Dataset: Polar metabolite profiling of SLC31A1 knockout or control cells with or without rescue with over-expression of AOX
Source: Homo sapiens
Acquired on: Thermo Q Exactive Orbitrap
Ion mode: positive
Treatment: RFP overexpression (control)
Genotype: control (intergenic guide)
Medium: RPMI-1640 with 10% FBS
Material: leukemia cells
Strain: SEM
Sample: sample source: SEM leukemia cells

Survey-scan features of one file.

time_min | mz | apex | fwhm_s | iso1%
19.91 | 312.900 | 5.6e4 | 27 | -
19.91 | 164.930 | 4.1e4 | 42 | -
19.91 | 460.821 | 3.7e4 | 28 | -
19.91 | 266.915 | 3.1e4 | 27 | -
19.93 | 161.050 | 2.8e5 | 59 | -
19.93 | 221.017 | 7.6e4 | 34 | -
19.93 | 274.994 | 5.9e4 | 20 | -
19.93 | 393.946 | 5.9e4 | 14 | -
19.93 | 422.864 | 5.5e4 | 20 | -
19.93 | 375.936 | 5.4e4 | 14 | -
19.93 | 237.993 | 5.4e4 | 34 | -
19.93 | 241.155 | 4.2e4 | 92 | -
19.93 | 360.864 | 3.6e4 | 23 | -
19.93 | 102.013 | 3.6e4 | 41 | -
19.93 | 162.076 | 3.4e4 | 82 | -
19.93 | 152.071 | 3.3e4 | 84 | -
19.93 | 165.068 | 3.2e4 | 39 | -
19.93 | 394.847 | 2.9e4 | 23 | -
19.93 | 382.843 | 2.6e4 | 34 | -
19.93 | 462.857 | 2.6e4 | 20 | -
19.93 | 244.933 | 2.5e4 | 16 | -
19.96 | 374.902 | 1.7e5 | 17 | -
19.96 | 123.040 | 1.6e5 | 69 | -
19.96 | 179.061 | 1.2e5 | 59 | -
19.96 | 315.970 | 1.1e5 | 19 | -
19.96 | 119.040 | 7.1e4 | 64 | -
19.96 | 219.983 | 5.3e4 | 36 | -
19.96 | 166.065 | 4.4e4 | 64 | -
19.96 | 257.038 | 3.6e4 | 22 | -
19.96 | 293.005 | 3.6e4 | 19 | -
19.96 | 340.915 | 3.1e4 | 23 | -
19.96 | 216.012 | 2.6e4 | 30 | -
19.96 | 454.814 | 2.6e4 | 19 | -
27.70 | 1050.374 | 2.5e4 | 2 | -
